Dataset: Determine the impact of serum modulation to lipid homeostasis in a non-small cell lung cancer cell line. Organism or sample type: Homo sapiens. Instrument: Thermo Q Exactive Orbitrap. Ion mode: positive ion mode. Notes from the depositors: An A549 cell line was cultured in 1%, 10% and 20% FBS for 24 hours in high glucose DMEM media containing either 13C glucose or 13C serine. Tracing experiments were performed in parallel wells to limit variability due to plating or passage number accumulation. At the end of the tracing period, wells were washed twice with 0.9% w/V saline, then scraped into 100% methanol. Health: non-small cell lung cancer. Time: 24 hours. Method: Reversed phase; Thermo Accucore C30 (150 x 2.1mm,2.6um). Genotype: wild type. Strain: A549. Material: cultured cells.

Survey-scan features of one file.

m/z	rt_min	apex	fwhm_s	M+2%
792.550	18.52	2.5e6	6	22
821.715	18.53	1.8e6	11	-
816.421	18.54	2.1e6	148	-
738.542	18.54	1.3e6	7	-
520.435	18.54	1.2e6	13	-
808.580	18.55	3.3e6	12	-
760.302	18.56	6.1e7	5	4
777.327	18.56	3.9e7	5	4
820.357	18.56	4.3e6	5	7
782.282	18.56	1.7e6	5	-
841.631	18.60	1.3e6	15	-
727.567	18.60	1.1e6	7	-
577.518	18.60	1.1e6	8	-
733.589	18.61	3.0e6	11	76
729.574	18.61	1.9e6	7	-
737.601	18.61	1.2e6	7	44
718.537	18.62	1.7e7	7	16
810.599	18.62	1.5e7	9	-
813.612	18.62	6.7e6	13	-
721.547	18.62	5.0e6	7	28
730.575	18.62	2.8e6	15	-
731.580	18.62	2.8e6	8	-
825.650	18.62	2.5e6	7	100
823.645	18.62	1.6e6	7	-
829.664	18.62	1.6e6	9	-
706.573	18.62	1.6e6	10	-
728.571	18.62	1.3e6	8	-
750.543	18.63	5.9e6	7	11
753.553	18.63	2.5e6	7	27
729.553	18.64	1.3e6	8	19
744.554	18.64	3.1e7	6	18
747.564	18.64	1.4e7	7	27
836.615	18.64	4.6e6	10	23
726.543	18.64	4.1e6	9	21
774.316	18.64	3.2e6	5	7
603.534	18.64	1.8e6	7	17
756.593	18.64	1.7e6	10	-
757.597	18.64	1.7e6	8	-
766.536	18.64	1.5e6	6	-
754.587	18.64	1.1e6	6	-
755.590	18.64	1.1e6	6	-
791.342	18.65	2.4e6	5	-
759.605	18.65	2.2e6	8	-
758.603	18.65	2.0e6	13	-
748.585	18.69	2.9e6	11	-
794.568	18.69	1.3e6	10	-
768.554	18.71	8.9e7	6	19
627.534	18.71	3.7e6	6	12
782.600	18.71	2.0e6	7	-
778.587	18.71	1.3e6	6	-
779.590	18.71	1.2e6	6	-
741.553	18.71	1.1e6	6	25
812.615	18.72	8.6e6	23	-
783.604	18.72	2.2e6	6	87
780.593	18.72	1.9e6	7	-
781.597	18.72	1.9e6	7	-
790.535	18.73	4.3e6	7	19
732.589	18.73	3.6e6	17	-
738.543	18.73	2.5e6	7	16
815.625	18.74	7.1e6	15	78
738.624	18.76	1.1e6	7	-
829.647	18.78	1.1e7	9	-
764.638	18.78	1.1e6	9	-
768.590	18.79	1.3e6	9	-
575.540	18.81	3.8e6	6	6
580.496	18.81	1.5e6	6	-
537.535	18.84	3.8e6	9	6
779.618	18.84	1.5e6	10	-
818.605	18.86	1.8e6	10	-
1295.364	18.87	1.4e6	6	82
1294.362	18.87	1.1e6	6	-
726.544	18.89	4.5e6	7	26
752.560	18.89	2.6e6	9	24
729.554	18.89	1.5e6	6	29
755.570	18.89	1.1e6	8	34
532.439	18.90	5.7e6	9	4
515.413	18.90	2.4e6	8	-
537.395	18.90	1.4e6	9	-
786.639	18.93	1.5e6	11	-
751.596	18.93	1.4e6	10	35
784.634	18.93	1.1e6	10	-
774.601	18.94	1.5e7	13	19
777.611	18.94	1.3e7	11	-
776.559	18.94	7.4e6	6	14
800.616	18.94	6.9e6	10	32
787.643	18.94	2.7e6	11	-
838.631	18.94	1.7e6	12	38
779.630	18.95	3.9e7	8	10
718.575	18.95	1.6e7	11	-
803.626	18.95	7.2e6	10	46
730.615	18.95	5.8e6	9	-
728.608	18.95	4.8e6	9	-
732.622	18.95	4.5e6	9	-
789.649	18.95	3.1e6	12	86
727.605	18.95	1.8e6	8	-
785.637	18.95	1.8e6	11	-
793.663	18.95	1.6e6	11	37
724.595	18.95	1.6e6	8	-
758.222	18.96	4.9e7	7	62
841.641	18.96	1.3e6	10	78
726.601	18.98	3.0e6	9	-
720.581	18.98	1.9e6	7	-
806.636	18.98	1.3e6	11	23
761.647	18.98	1.0e6	4	-
744.591	18.99	5.5e7	11	-
766.572	18.99	2.3e6	9	-
770.606	19.00	2.1e7	11	-
754.624	19.00	1.8e6	9	-
752.617	19.00	1.1e6	7	-
773.616	19.01	2.1e6	6	-
589.566	19.01	1.2e6	5	-
737.586	19.02	4.7e6	6	-
860.295	19.05	8.9e6	4	5
877.322	19.05	8.6e6	5	5
732.554	19.05	2.2e6	7	14
715.587	19.06	2.6e6	7	103
713.580	19.06	2.1e6	7	-
724.526	19.06	2.1e6	7	13
719.600	19.06	1.9e6	7	-
714.584	19.06	1.6e6	7	-
711.573	19.06	1.2e6	7	-
712.577	19.06	1.1e6	7	-
702.543	19.07	2.9e7	7	15
705.553	19.07	7.6e6	7	19
794.605	19.08	6.8e6	11	-
728.560	19.09	7.7e6	7	14
731.570	19.09	2.0e6	8	27
820.621	19.09	1.5e6	14	-
733.634	19.11	5.5e6	10	-
747.680	19.11	3.9e6	11	81
751.693	19.11	1.7e6	11	44
759.649	19.12	1.4e7	13	-
720.590	19.12	1.4e7	12	10
757.642	19.12	1.0e7	13	-
735.641	19.12	6.1e6	11	79
723.600	19.12	5.6e6	11	18
743.669	19.12	4.0e6	11	108
764.665	19.12	3.6e6	13	-
731.628	19.12	3.5e6	11	-
739.655	19.12	3.3e6	11	89
522.597	19.12	2.5e6	5	8
771.688	19.12	2.0e6	13	-
729.621	19.12	1.9e6	11	-
767.675	19.12	1.9e6	14	-
767.608	19.13	2.4e6	7	-
752.559	19.15	3.1e7	7	13
755.569	19.15	1.2e7	6	34
769.615	19.15	2.6e6	7	-
774.540	19.15	2.2e6	7	7
777.708	19.15	1.3e6	13	-
746.606	19.16	7.4e7	14	15
749.616	19.16	3.4e7	14	22
772.620	19.16	2.3e7	12	16
761.655	19.16	1.6e7	13	75
775.631	19.16	1.1e7	11	-
760.652	19.16	7.4e6	13	-
758.645	19.16	6.4e6	13	-
755.635	19.16	5.6e6	13	-
765.669	19.16	5.2e6	14	-
753.629	19.16	3.1e6	13	-
773.695	19.16	2.0e6	13	94
769.682	19.16	1.6e6	14	-
599.575	19.16	1.2e6	6	-
597.568	19.16	1.1e6	7	-
613.550	19.19	1.1e6	7	30
768.587	19.21	2.2e6	15	-
796.621	19.26	4.8e6	10	13
599.610	19.27	4.0e6	5	7
799.632	19.27	2.1e6	11	-
581.599	19.27	1.9e6	5	-
621.592	19.28	1.2e6	5	-
794.709	19.28	7.0e6	8	-
770.570	19.28	4.1e6	6	-
785.654	19.29	3.0e6	8	12
774.641	19.32	2.1e6	9	-
796.714	19.32	1.1e6	9	13
814.631	19.33	2.1e7	11	32
817.641	19.33	1.4e7	11	87
762.601	19.33	1.0e7	9	-
765.611	19.33	7.6e6	9	46
777.651	19.33	7.5e6	9	94
781.665	19.33	5.1e6	9	63
775.643	19.33	4.7e6	7	-
789.690	19.33	4.6e6	9	97
787.685	19.33	4.1e6	9	-
793.703	19.33	3.4e6	9	-
785.678	19.33	2.9e6	9	-
829.681	19.33	2.5e6	14	109
833.694	19.33	2.3e6	14	62
771.630	19.33	2.0e6	10	-
827.674	19.33	1.8e6	13	-
822.636	19.33	1.2e6	15	-
826.671	19.33	1.0e6	14	-
795.639	19.34	8.0e6	12	-
773.637	19.34	2.3e6	7	-
775.631	19.35	1.7e6	12	-
823.639	19.35	1.2e6	12	94
810.597	19.36	2.6e6	12	19
827.654	19.36	1.1e6	12	66
796.642	19.38	5.6e6	11	-
